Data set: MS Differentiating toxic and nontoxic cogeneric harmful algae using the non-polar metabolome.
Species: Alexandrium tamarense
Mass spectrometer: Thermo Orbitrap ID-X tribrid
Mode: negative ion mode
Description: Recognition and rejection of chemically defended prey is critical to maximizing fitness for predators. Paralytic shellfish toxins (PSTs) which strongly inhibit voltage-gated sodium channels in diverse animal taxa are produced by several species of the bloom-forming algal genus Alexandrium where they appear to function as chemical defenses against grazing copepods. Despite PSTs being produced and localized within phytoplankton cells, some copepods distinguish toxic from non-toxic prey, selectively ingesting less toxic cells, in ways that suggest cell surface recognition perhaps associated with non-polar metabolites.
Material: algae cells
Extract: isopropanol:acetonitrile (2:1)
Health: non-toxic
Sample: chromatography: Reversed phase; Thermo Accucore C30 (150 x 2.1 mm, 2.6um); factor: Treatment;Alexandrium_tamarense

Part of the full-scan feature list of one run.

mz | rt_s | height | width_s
841.530 | 276 | 1.3e6 | 5
773.542 | 276 | 1.7e7 | 4
622.505 | 276 | 1.2e6 | 5
763.514 | 277 | 7.7e5 | 4
1110.645 | 277 | 5.3e6 | 5
824.553 | 278 | 5.6e5 | 4
1052.639 | 282 | 3.4e6 | 6
648.521 | 282 | 6.6e7 | 5
762.498 | 282 | 9.2e6 | 6
716.508 | 282 | 7.7e6 | 6
602.515 | 282 | 6.0e6 | 5
1252.044 | 282 | 2.3e6 | 3
665.511 | 282 | 1.4e6 | 6
638.492 | 283 | 6.3e6 | 6
601.449 | 283 | 1.9e6 | 5
674.517 | 283 | 5.7e5 | 6
761.534 | 285 | 1.1e6 | 5
497.470 | 286 | 3.1e7 | 5
949.940 | 286 | 7.3e6 | 4
611.446 | 286 | 2.3e6 | 6
487.441 | 287 | 1.4e6 | 5
565.456 | 287 | 7.7e5 | 5
799.558 | 287 | 3.4e6 | 5
1007.612 | 287 | 1.1e6 | 7
787.549 | 288 | 7.6e6 | 5
677.480 | 288 | 9.6e5 | 4
1010.694 | 288 | 8.2e5 | 5
830.592 | 288 | 6.5e5 | 5
636.521 | 289 | 6.7e5 | 5
523.486 | 290 | 3.4e6 | 5
791.652 | 290 | 6.0e5 | 6
1013.550 | 296 | 8.7e5 | 4
158.975 | 297 | 3.1e6 | 6
624.520 | 297 | 1.2e6 | 4
776.545 | 297 | 1.2e6 | 4
844.595 | 297 | 6.4e5 | 4
653.480 | 298 | 8.9e5 | 4
802.560 | 299 | 1.3e7 | 5
870.548 | 299 | 8.8e5 | 6
787.550 | 299 | 9.4e5 | 6
523.486 | 301 | 9.7e5 | 6
649.454 | 307 | 8.3e5 | 4
1012.710 | 311 | 4.6e6 | 5
785.566 | 313 | 6.1e5 | 5
717.579 | 313 | 1.2e7 | 4
695.503 | 313 | 6.5e5 | 3
649.513 | 313 | 6.0e5 | 4
581.526 | 314 | 9.8e6 | 3
584.525 | 314 | 1.4e6 | 4
679.496 | 314 | 5.8e6 | 3
678.500 | 314 | 1.3e6 | 3
775.550 | 314 | 1.2e6 | 5
1035.643 | 314 | 1.0e6 | 3
1066.655 | 314 | 7.8e5 | 4
1253.974 | 314 | 6.4e5 | 3
950.673 | 315 | 6.6e6 | 4
668.547 | 316 | 8.4e5 | 3
1544.021 | 316 | 1.2e6 | 3
747.484 | 316 | 8.6e5 | 4
957.533 | 317 | 3.0e6 | 7
790.561 | 317 | 8.4e5 | 6
1862.061 | 318 | 1.3e7 | 4
943.501 | 318 | 1.2e6 | 5
953.528 | 319 | 1.2e8 | 6
956.530 | 319 | 7.8e6 | 6
1021.517 | 319 | 4.0e6 | 7
958.536 | 319 | 8.0e5 | 6
1067.507 | 319 | 4.7e6 | 5
1725.109 | 319 | 1.0e6 | 4
816.576 | 320 | 1.2e7 | 6
1023.522 | 320 | 8.1e5 | 3
608.526 | 323 | 2.8e6 | 4
1594.037 | 323 | 1.4e6 | 2
729.512 | 323 | 2.6e6 | 8
1878.055 | 323 | 1.7e6 | 3
797.500 | 323 | 8.3e5 | 8
799.483 | 323 | 7.8e5 | 6
728.516 | 324 | 7.2e5 | 6
983.539 | 324 | 2.3e6 | 8
1610.032 | 324 | 1.7e6 | 6
969.523 | 325 | 8.0e7 | 6
158.975 | 325 | 2.1e6 | 12
991.506 | 325 | 6.3e5 | 7
1894.050 | 325 | 4.0e6 | 4
1037.512 | 325 | 2.1e6 | 6
1083.502 | 325 | 1.5e6 | 5
959.496 | 325 | 1.3e6 | 4
801.574 | 327 | 4.0e6 | 5
972.532 | 327 | 3.0e6 | 6
869.561 | 327 | 5.7e5 | 6
1291.884 | 327 | 1.5e6 | 4
913.534 | 327 | 1.1e6 | 5
967.545 | 328 | 6.5e6 | 5
951.514 | 329 | 2.3e6 | 4
755.528 | 329 | 1.0e6 | 5
816.576 | 334 | 1.2e6 | 5
697.468 | 335 | 7.3e5 | 3
731.594 | 335 | 6.9e5 | 5
969.551 | 335 | 6.7e5 | 3
953.529 | 335 | 7.6e5 | 4
